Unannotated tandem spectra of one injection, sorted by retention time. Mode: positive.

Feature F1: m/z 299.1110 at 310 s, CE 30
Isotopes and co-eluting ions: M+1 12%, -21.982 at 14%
strong (>30%): 52.840 56.778 90.568 258.113 299.112
medium (5-30%): 61.181 126.009

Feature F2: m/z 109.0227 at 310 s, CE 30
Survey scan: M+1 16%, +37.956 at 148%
strong (>30%): 77.999 87.004
medium (5-30%): 42.034 86.007
weak (<5%): 68.994 77.001 96.010 98.014

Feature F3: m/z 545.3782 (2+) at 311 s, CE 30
strong (>30%): 118.833 133.087 300.845 327.205 633.731

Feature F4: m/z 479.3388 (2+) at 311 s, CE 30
strong (>30%): 117.558 131.333 133.087 177.114 178.157 222.113

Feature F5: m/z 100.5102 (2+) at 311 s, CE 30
strong (>30%): 59.061
medium (5-30%): 55.054 60.045 70.013 79.018 169.195 193.434
weak (<5%): 61.158 88.023 173.038

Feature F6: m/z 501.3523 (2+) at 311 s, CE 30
strong (>30%): 133.086 385.291
medium (5-30%): 108.752 508.074

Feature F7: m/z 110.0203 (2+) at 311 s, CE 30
strong (>30%): 77.999 87.004 89.507 98.512 110.020
medium (5-30%): 87.506 88.004 99.014 99.512 113.964 131.975 154.991
weak (<5%): 68.994 86.007 90.008 96.010 118.528

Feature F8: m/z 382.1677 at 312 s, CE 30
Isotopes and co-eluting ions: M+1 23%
strong (>30%): 382.168
medium (5-30%): 53.011 59.084 291.946 374.434

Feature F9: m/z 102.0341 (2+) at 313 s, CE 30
strong (>30%): 59.061 70.013 79.018 90.526
medium (5-30%): 56.965 58.505 60.045 67.510 81.521 85.029 88.023 99.531 102.034
weak (<5%): 49.500 61.008 76.515 79.520 111.039

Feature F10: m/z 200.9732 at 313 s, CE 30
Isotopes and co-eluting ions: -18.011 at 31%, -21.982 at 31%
strong (>30%): 132.103 183.916 189.160

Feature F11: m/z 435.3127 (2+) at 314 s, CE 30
strong (>30%): 103.076 106.775 162.704 313.864 426.333 459.960 569.262

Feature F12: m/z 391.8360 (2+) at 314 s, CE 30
strong (>30%): 84.081 149.024 234.178 234.680 302.197
medium (5-30%): 102.092 123.118 198.362 284.187 316.323 375.660 634.562

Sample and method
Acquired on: Thermo Orbitrap Exploris 120
Study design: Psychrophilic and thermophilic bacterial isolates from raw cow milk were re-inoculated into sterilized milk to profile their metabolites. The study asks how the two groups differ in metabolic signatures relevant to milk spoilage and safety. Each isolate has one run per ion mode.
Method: positive ion mode
Group: thermophile
Treatment: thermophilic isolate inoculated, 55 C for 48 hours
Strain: isolate FR1
Material: sterilized milk culture
Study: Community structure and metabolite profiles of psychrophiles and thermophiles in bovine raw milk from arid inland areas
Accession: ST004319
